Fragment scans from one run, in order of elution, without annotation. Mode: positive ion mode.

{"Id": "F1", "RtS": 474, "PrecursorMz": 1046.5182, "m_z": [1046.5186,245.1118,229.1529,274.0827,583.3221,917.4814,540.2853,539.2819,295.1641,584.3257], "RelativeIntensity": [999,56,25,23,21,18,17,15,14,12]}

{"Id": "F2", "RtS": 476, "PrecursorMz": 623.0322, "m_z": [623.0349,540.0070,477.9902,558.0192,393.9699,455.9892,475.9913,413.9734,415.9740,541.0099], "RelativeIntensity": [999,798,268,246,202,179,179,94,93,91]}

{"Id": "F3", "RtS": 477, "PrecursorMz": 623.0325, "m_z": [540.0062,623.0311,558.0144,477.9886,475.9943,455.9833,393.9691,415.9719,331.9510,413.9759], "RelativeIntensity": [999,989,379,268,187,175,166,131,129,113]}

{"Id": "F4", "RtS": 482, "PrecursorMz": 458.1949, "m_z": [229.1526,230.1573,202.0537,154.0500,183.1536,142.1226,244.1314,170.0723,213.0614,415.2761], "RelativeIntensity": [999,166,103,81,73,59,50,42,38,38]}

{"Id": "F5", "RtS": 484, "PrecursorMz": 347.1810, "m_z": [234.1485,188.1422,347.1849,105.0661,235.1560,189.1391,130.0625,141.0708,188.0726,110.0685], "RelativeIntensity": [999,636,526,169,168,72,66,62,59,57]}

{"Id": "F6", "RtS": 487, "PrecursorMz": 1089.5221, "m_z": [376.1859,454.1921,601.2606,261.1231,714.3429,377.1853,244.1287,229.1548,602.2657,573.2724], "RelativeIntensity": [999,770,650,448,377,192,188,187,167,150]}

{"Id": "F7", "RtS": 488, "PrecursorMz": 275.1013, "m_z": [184.0742,202.0818,147.0415,156.0797,185.0734,168.0771,165.0545,198.0509,203.1039,188.0729], "RelativeIntensity": [999,684,324,293,260,163,151,112,109,95]}

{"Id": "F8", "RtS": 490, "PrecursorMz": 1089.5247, "m_z": [601.2592,376.1863,261.1246,454.1945,714.3461,602.2587,233.1306,377.1900,573.2600,455.1884], "RelativeIntensity": [999,634,477,393,363,272,260,168,157,153]}

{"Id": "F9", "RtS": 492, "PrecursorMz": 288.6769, "m_z": [110.0695,223.1513,251.1474,116.0686,178.1293,206.1273,224.1572,243.1186,184.1272,95.0872], "RelativeIntensity": [999,431,321,225,210,160,129,110,90,86]}

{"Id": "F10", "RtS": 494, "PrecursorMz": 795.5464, "m_z": [795.5422,245.1095,229.1543,211.1415,230.1133,263.1388,793.3090,212.1076,360.1985,215.1406], "RelativeIntensity": [999,265,215,98,90,84,76,72,67,66]}

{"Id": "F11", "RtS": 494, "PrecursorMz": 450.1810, "m_z": [321.1233,130.0638,245.1048,322.1235,275.1167,246.1105,257.1060,303.1082,232.0968,276.1214], "RelativeIntensity": [999,614,562,250,234,218,188,74,66,59]}

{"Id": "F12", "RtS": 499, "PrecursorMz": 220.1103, "m_z": [220.1129,218.0971,205.0855,204.0835,115.0546,203.0844,143.0717,178.0760,202.0801,193.0945], "RelativeIntensity": [999,465,392,326,249,151,150,135,123,87]}

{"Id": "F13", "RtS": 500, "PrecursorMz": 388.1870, "m_z": [184.0741,229.0927,183.0877,146.0612,185.0759,188.0719,130.0676,168.0801,183.1454,215.0845], "RelativeIntensity": [999,584,203,175,167,141,140,100,79,68]}

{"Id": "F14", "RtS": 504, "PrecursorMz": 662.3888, "m_z": [360.1937,263.1371,203.1025,229.1531,245.1152,176.1414,233.1850,136.0747,187.1077,277.2199], "RelativeIntensity": [999,608,389,312,201,173,167,158,122,111]}

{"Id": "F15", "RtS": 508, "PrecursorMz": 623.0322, "m_z": [540.0051,623.0316,477.9889,558.0187,393.9708,475.9920,455.9861,415.9719,413.9759,541.0097], "RelativeIntensity": [999,945,409,315,250,216,163,135,130,85]}

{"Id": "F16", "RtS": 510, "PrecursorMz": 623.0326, "m_z": [540.0052,623.0317,477.9916,558.0173,475.9929,455.9879,393.9691,331.9517,413.9740,415.9694], "RelativeIntensity": [999,972,338,336,272,254,149,143,143,138]}

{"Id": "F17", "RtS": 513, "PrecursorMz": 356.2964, "m_z": [119.0505,133.0681,151.0787,117.0366,154.0618,149.0599,131.0499,147.0807,351.2908,198.0855], "RelativeIntensity": [999,740,699,695,507,443,440,406,398,376]}

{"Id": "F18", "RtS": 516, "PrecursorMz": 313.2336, "m_z": [185.0694,266.1276,213.0652,313.2325,167.0589,248.1177,186.0720,267.1308,195.0522,214.0666], "RelativeIntensity": [999,533,254,159,132,98,77,71,63,47]}

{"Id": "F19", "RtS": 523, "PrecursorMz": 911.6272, "m_z": [911.6293,183.1543,909.4551,533.2438,230.1162,649.3256,244.1316,731.3613,227.0921,457.2630], "RelativeIntensity": [999,63,51,49,47,46,43,42,41,39]}

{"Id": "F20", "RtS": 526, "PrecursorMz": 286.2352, "m_z": [171.0137,155.0189,110.0709,172.0115,173.0081,194.0300,153.0016,95.0832,137.0083,132.0987], "RelativeIntensity": [999,308,128,127,110,105,101,84,83,67]}

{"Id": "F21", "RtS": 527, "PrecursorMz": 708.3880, "m_z": [244.1286,245.1320,147.0740,366.2082,197.1250,241.1534,229.1580,440.2534,213.1602,211.1429], "RelativeIntensity": [999,232,134,90,44,44,44,44,41,39]}

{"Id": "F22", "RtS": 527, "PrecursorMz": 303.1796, "m_z": [171.0122,155.0176,237.0963,172.0129,153.0039,221.0983,137.0073,303.1841,156.0176,173.0116], "RelativeIntensity": [999,304,164,156,114,97,95,54,52,52]}

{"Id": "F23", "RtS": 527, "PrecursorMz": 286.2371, "m_z": [171.0128,155.0168,137.0068,153.0026,172.0121,121.0127,156.9967,172.9901,110.0690,156.0190], "RelativeIntensity": [999,179,107,84,79,59,53,51,51,45]}

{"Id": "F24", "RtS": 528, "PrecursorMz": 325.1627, "m_z": [171.0124,185.0701,280.1442,155.0181,213.0633,237.0957,221.0985,137.0054,303.1809,172.0097], "RelativeIntensity": [999,718,404,277,247,166,157,151,129,123]}

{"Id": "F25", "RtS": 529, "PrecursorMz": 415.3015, "m_z": [415.3030,336.2309,381.2851,171.0059,135.1153,308.1454,280.1463,359.0700,101.0589,340.2303], "RelativeIntensity": [999,67,55,44,44,43,42,40,38,37]}

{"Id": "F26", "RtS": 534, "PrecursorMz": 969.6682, "m_z": [969.6747,244.1259,967.3918,525.1884,837.2952,263.1349,654.2174,268.1446,440.2431,924.4850], "RelativeIntensity": [999,109,74,62,59,56,56,55,53,51]}

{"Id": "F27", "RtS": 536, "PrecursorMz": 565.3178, "m_z": [245.1125,282.2782,310.3097,327.3369,299.3018,342.1772,309.3218,455.2655,176.1448,281.2912], "RelativeIntensity": [999,979,703,547,307,296,257,226,218,193]}

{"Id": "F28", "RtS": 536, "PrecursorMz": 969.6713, "m_z": [969.6714,923.4655,229.1554,542.2186,244.1320,587.5372,365.2272,588.5623,326.2132,764.2421], "RelativeIntensity": [999,70,66,66,47,45,41,39,38,38]}

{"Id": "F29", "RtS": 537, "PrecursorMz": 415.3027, "m_z": [415.3027,119.0853,277.0871,221.1563,219.0978,196.0682,267.1112,323.1191,413.2117,187.9997], "RelativeIntensity": [999,115,48,44,41,40,35,35,34,33]}

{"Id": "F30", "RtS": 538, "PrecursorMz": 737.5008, "m_z": [737.5013,229.1495,170.0600,735.3250,133.0855,263.1374,227.1016,437.1884,616.3046,513.2327], "RelativeIntensity": [999,56,36,30,26,24,23,23,21,21]}

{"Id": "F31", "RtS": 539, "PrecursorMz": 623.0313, "m_z": [623.0325,540.0050,477.9902,558.0151,393.9701,475.9935,455.9879,541.0103,413.9772,415.9721], "RelativeIntensity": [999,998,447,325,297,237,184,164,129,117]}

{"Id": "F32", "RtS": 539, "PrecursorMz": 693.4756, "m_z": [693.4774,327.2525,245.1063,244.1220,138.0524,213.1222,303.2384,691.2902,505.3217,237.1352], "RelativeIntensity": [999,23,18,16,16,15,15,14,12,12]}

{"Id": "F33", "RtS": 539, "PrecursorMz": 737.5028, "m_z": [737.5017,217.1301,437.1976,391.0949,229.1520,339.1548,245.1104,133.0863,305.1317,677.2479], "RelativeIntensity": [999,26,25,25,21,21,20,18,18,18]}

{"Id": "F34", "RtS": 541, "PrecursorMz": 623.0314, "m_z": [623.0291,540.0054,477.9848,558.0156,475.9919,455.9915,393.9677,415.9707,413.9737,541.0101], "RelativeIntensity": [999,926,341,307,187,175,158,147,121,109]}

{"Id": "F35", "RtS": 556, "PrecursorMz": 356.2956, "m_z": [133.0647,213.1029,241.0952,119.0450,101.0408,244.1297,165.0909,197.1170,169.0828,147.0780], "RelativeIntensity": [999,637,602,580,535,486,459,415,388,384]}

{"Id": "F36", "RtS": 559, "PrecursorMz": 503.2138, "m_z": [229.0959,184.0745,183.0893,230.1008,188.0681,199.1038,130.0606,328.1697,265.1263,185.0789], "RelativeIntensity": [999,573,255,171,74,64,52,50,49,42]}

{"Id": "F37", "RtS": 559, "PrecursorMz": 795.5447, "m_z": [795.5424,245.1105,221.1449,437.1985,244.1356,466.1885,490.2062,230.1143,389.1597,401.1790], "RelativeIntensity": [999,32,27,27,25,24,23,23,23,22]}

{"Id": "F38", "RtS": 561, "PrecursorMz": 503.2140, "m_z": [229.0969,184.0749,183.0909,230.0988,130.0634,257.0899,501.3339,146.0587,188.0702,185.0795], "RelativeIntensity": [999,539,356,149,140,79,73,68,44,44]}

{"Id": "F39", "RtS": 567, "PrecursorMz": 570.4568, "m_z": [133.0844,371.2269,177.1115,221.1385,372.2310,239.1501,327.1993,283.1750,134.0886,178.1156], "RelativeIntensity": [999,540,429,152,134,94,82,72,71,62]}

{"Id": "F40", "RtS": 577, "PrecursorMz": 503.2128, "m_z": [229.0961,184.0745,230.0983,183.0916,185.0784,501.3739,188.0713,130.0623,255.1482,199.1076], "RelativeIntensity": [999,613,213,149,99,77,70,59,50,43]}

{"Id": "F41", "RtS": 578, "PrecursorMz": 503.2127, "m_z": [229.0959,184.0744,183.0901,230.0982,501.3762,185.0766,130.0611,188.0675,257.0879,146.0608], "RelativeIntensity": [999,604,215,132,132,72,68,62,44,41]}

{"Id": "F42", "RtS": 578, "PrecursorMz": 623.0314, "m_z": [623.0330,540.0050,477.9885,558.0140,393.9713,475.9957,620.4406,455.9893,413.9768,415.9692], "RelativeIntensity": [999,933,376,342,250,199,195,145,130,121]}

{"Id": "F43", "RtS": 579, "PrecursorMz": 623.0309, "m_z": [540.0059,623.0320,477.9894,558.0171,475.9913,393.9688,455.9874,413.9785,331.9501,351.9567], "RelativeIntensity": [999,916,445,388,262,235,209,155,154,137]}

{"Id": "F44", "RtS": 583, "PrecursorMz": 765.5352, "m_z": [765.5342,437.1957,244.1248,197.1228,211.1439,392.1477,453.2020,229.0987,242.0259,403.2054], "RelativeIntensity": [999,21,21,13,13,12,11,11,11,11]}

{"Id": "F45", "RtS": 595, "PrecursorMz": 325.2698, "m_z": [325.2706,185.0693,282.3242,182.1130,323.1966,184.0726,213.0605,278.1448,188.1032,266.1083], "RelativeIntensity": [999,239,35,34,32,30,27,27,26,26]}

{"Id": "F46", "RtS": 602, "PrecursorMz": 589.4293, "m_z": [589.4299,587.5476,132.1016,184.0723,310.3066,587.2133,564.2824,229.0867,299.0657,587.4140], "RelativeIntensity": [999,815,35,31,30,28,27,23,23,23]}

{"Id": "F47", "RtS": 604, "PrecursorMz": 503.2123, "m_z": [229.0951,501.3756,184.0739,183.0908,230.0996,130.0631,185.0773,188.0682,257.0923,156.0815], "RelativeIntensity": [999,861,589,147,140,99,73,63,57,47]}

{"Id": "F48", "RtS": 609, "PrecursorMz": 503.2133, "m_z": [229.0960,184.0742,183.0907,230.0976,501.3731,188.0679,130.0629,199.1068,185.0770,156.0802], "RelativeIntensity": [999,606,206,144,108,75,72,55,51,32]}

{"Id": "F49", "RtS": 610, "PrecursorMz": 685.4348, "m_z": [685.4357,286.1200,497.2560,497.2847,334.1390,211.0294,176.0627,118.0856,171.0757,570.2286], "RelativeIntensity": [999,14,14,12,11,11,9,9,9,9]}

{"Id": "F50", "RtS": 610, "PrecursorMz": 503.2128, "m_z": [229.0959,184.0747,183.0904,230.1006,130.0646,188.0694,501.3736,185.0789,199.1065,257.0929], "RelativeIntensity": [999,491,193,150,83,74,70,62,57,47]}

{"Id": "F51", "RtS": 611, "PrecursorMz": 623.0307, "m_z": [623.0333,540.0063,477.9901,558.0184,455.9842,393.9695,475.9903,331.9553,541.0054,415.9715], "RelativeIntensity": [999,812,322,238,163,157,130,120,108,104]}

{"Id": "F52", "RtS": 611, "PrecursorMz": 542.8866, "m_z": [157.1182,540.5297,215.1596,499.2742,541.2539,256.2670,541.3028,295.1455,541.1794,311.2914], "RelativeIntensity": [999,792,685,564,415,397,386,360,351,345]}

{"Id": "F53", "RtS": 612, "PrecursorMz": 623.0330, "m_z": [623.0316,540.0078,477.9894,558.0178,455.9864,393.9698,475.9958,415.9768,331.9523,413.9787], "RelativeIntensity": [999,964,408,279,209,156,153,128,126,120]}

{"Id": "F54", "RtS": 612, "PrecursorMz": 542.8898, "m_z": [157.1198,540.5274,256.2611,295.1972,286.1358,385.1184,311.2918,527.3559,446.1303,267.1319], "RelativeIntensity": [999,686,516,504,450,414,400,373,367,307]}

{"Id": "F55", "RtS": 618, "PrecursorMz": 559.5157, "m_z": [559.5188,98.0682,403.2545,211.1428,557.2783,245.0767,298.0894,499.2498,338.2643,441.0973], "RelativeIntensity": [999,57,56,51,51,48,47,46,46,46]}

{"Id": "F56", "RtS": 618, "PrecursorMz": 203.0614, "m_z": [203.0625,188.0374,118.0652,201.1181,155.0554,170.0804,122.0727,163.0922,163.0292,140.1104], "RelativeIntensity": [999,174,110,87,81,71,62,58,54,53]}

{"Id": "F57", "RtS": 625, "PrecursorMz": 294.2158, "m_z": [249.1582,294.2169,221.1628,137.0707,250.1627,125.0686,191.1190,216.0000,247.1441,165.0630], "RelativeIntensity": [999,523,409,222,220,135,134,121,118,99]}

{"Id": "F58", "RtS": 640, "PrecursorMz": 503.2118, "m_z": [229.0957,184.0739,183.0897,230.0993,257.0879,188.0697,185.0779,130.0650,199.1051,501.3728], "RelativeIntensity": [999,581,342,277,114,112,108,87,60,55]}

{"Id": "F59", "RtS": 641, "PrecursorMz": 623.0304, "m_z": [540.0057,623.0294,558.0175,477.9877,455.9855,393.9702,475.9918,415.9727,413.9731,541.0054], "RelativeIntensity": [999,821,335,272,207,181,171,151,135,105]}

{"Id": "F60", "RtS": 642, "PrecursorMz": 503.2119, "m_z": [229.0966,184.0738,183.0914,230.0998,130.0643,257.0916,265.1264,347.1755,188.0644,146.0605], "RelativeIntensity": [999,487,253,117,91,67,47,46,44,40]}

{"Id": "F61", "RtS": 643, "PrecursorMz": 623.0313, "m_z": [540.0043,623.0329,477.9901,393.9716,475.9923,455.9869,558.0121,331.9507,541.0125,413.9710], "RelativeIntensity": [999,796,417,232,212,194,193,151,151,134]}

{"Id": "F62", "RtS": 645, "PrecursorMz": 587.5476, "m_z": [587.5496,253.1548,457.1142,173.0902,239.0864,341.2828,472.0581,499.1750,338.1176,469.1582], "RelativeIntensity": [999,55,53,52,49,45,34,32,32,32]}

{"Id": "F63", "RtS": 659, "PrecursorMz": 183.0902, "m_z": [183.0926,116.9718,115.0498,129.0685,142.0633,139.0985,117.9753,140.0762,126.0553,148.9569], "RelativeIntensity": [999,140,127,106,81,76,62,55,50,48]}

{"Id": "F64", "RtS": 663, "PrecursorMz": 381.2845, "m_z": [381.2842,291.1725,336.2279,279.1677,234.1127,126.0891,337.2285,236.1246,206.1173,225.1604], "RelativeIntensity": [999,794,569,276,244,183,181,148,140,135]}

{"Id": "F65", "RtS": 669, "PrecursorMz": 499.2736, "m_z": [499.2718,176.0637,184.0722,183.0887,229.1030,497.2800,385.1596,162.0457,313.0205,215.0679], "RelativeIntensity": [999,118,102,64,61,60,59,52,52,51]}

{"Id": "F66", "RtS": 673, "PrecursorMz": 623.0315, "m_z": [623.0306,540.0016,393.9728,477.9907,558.0158,475.9967,415.9689,541.0054,457.9839,349.9662], "RelativeIntensity": [999,734,399,352,255,195,144,124,101,96]}

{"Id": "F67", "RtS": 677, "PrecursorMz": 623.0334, "m_z": [623.0347,540.0056,393.9735,477.9901,558.0104,455.9853,331.9578,475.9921,415.9675,541.0119], "RelativeIntensity": [999,768,348,268,262,218,186,160,154,114]}

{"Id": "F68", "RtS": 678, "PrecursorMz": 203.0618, "m_z": [203.0591,170.0867,158.1127,156.1709,151.9821,174.0925,117.0710,157.1715,186.0448,142.0863], "RelativeIntensity": [999,199,84,83,71,69,67,62,56,55]}

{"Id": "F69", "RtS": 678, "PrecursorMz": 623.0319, "m_z": [540.0027,623.0319,477.9876,558.0148,413.9775,475.9946,455.9810,393.9662,269.9334,416.9563], "RelativeIntensity": [999,900,479,251,179,175,174,170,131,116]}

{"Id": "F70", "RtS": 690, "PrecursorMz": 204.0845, "m_z": [188.0401,163.0313,202.0513,162.0969,158.1150,159.0947,187.0939,117.0534,137.0987,169.0737], "RelativeIntensity": [999,625,460,430,387,387,365,334,334,326]}

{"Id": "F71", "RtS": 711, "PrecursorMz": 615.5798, "m_z": [615.5729,175.0335,177.0555,159.0463,338.1297,358.0490,222.0205,360.1207], "RelativeIntensity": [999,108,66,65,53,52,49,48]}

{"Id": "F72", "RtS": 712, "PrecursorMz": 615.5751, "m_z": [615.5770,175.0236,427.1437,304.0714,133.0852,267.0680,482.2521,135.0773,259.0605,227.1383], "RelativeIntensity": [999,68,60,58,51,51,51,50,48,47]}

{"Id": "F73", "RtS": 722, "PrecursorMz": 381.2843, "m_z": [381.2813,291.1656,336.2273,175.0337,234.1135,236.1217,279.1621,126.0902,179.1161,112.0751], "RelativeIntensity": [999,837,533,331,246,241,212,193,135,133]}

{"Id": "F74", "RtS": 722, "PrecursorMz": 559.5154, "m_z": [559.5166,175.0314,276.0207,209.1656,210.0109,176.0626,127.0543,411.1295,187.9909,315.0378], "RelativeIntensity": [999,112,68,63,62,58,57,56,55,53]}

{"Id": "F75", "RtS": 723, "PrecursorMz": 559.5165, "m_z": [559.5161,175.0329,442.1916,431.1201,517.2263,342.1459,321.1053,174.0842,316.0811,462.1989], "RelativeIntensity": [999,265,100,88,76,73,71,66,64,63]}

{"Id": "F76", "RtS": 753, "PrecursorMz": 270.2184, "m_z": [225.1592,226.1433,168.1016,169.0817,207.1511,167.1167,227.1465,140.1043,224.1264,167.0707], "RelativeIntensity": [999,599,233,223,207,190,148,137,130,122]}

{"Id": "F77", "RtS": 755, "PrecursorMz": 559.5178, "m_z": [559.5161,175.0307,179.0622,291.0919,261.0595,360.1902,437.1961,312.0317,268.0482,245.1107], "RelativeIntensity": [999,103,102,89,76,75,75,65,60,57]}

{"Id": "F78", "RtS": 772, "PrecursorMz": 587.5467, "m_z": [587.5494,271.0666,215.0896,570.3313,443.2419,212.9996,175.0302,289.0756,475.2097,435.2164], "RelativeIntensity": [999,39,31,31,29,28,28,27,27,27]}

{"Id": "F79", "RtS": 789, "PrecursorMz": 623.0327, "m_z": [540.0065,623.0316,477.9883,558.0154,393.9713,475.9936,455.9855,541.0097,413.9799,415.9697], "RelativeIntensity": [999,987,473,343,257,251,181,136,132,129]}

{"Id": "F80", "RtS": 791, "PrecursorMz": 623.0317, "m_z": [540.0068,623.0331,477.9894,558.0190,393.9690,475.9959,455.9883,415.9721,413.9773,331.9546], "RelativeIntensity": [999,986,300,270,231,213,173,156,150,112]}

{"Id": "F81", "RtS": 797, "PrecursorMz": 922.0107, "m_z": [922.0142,230.1103,215.1349,116.0728,274.0961,120.0796,229.1469,643.3269,204.0873,342.1797], "RelativeIntensity": [999,114,106,87,87,85,84,84,84,77]}

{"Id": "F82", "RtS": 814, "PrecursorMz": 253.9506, "m_z": [202.9394,188.9195,220.9492,184.9292,224.9427,190.9654,194.9431,194.9267,172.9262,204.9790], "RelativeIntensity": [999,280,245,157,130,124,113,104,97,91]}

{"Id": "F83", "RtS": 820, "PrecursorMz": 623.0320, "m_z": [623.0314,540.0058,477.9897,558.0162,393.9711,475.9941,455.9880,415.9709,413.9747,541.0115], "RelativeIntensity": [999,953,456,365,259,245,194,168,141,134]}

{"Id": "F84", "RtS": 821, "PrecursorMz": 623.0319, "m_z": [540.0049,623.0319,477.9889,558.0168,475.9931,455.9869,393.9702,413.9763,415.9725,331.9516], "RelativeIntensity": [999,989,381,331,277,254,247,163,154,124]}

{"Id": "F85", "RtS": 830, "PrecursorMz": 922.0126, "m_z": [922.0096,230.1146,204.0833,245.0753,572.7399,676.0168,298.1401,249.1319,302.0763,290.1330], "RelativeIntensity": [999,116,45,44,44,43,42,41,40,39]}

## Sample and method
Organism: Staphylococcus aureus
MS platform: maXis
Study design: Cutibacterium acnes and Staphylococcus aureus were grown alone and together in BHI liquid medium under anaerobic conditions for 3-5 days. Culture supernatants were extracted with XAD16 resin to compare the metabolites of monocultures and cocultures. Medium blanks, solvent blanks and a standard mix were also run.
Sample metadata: strain: JE2; medium: BHI liquid medium; treatment: monoculture; method: C18 reversed phase, ESI positive, maXis Q-TOF; material: culture supernatant XAD16 extract; setting: anaerobic culture
Project: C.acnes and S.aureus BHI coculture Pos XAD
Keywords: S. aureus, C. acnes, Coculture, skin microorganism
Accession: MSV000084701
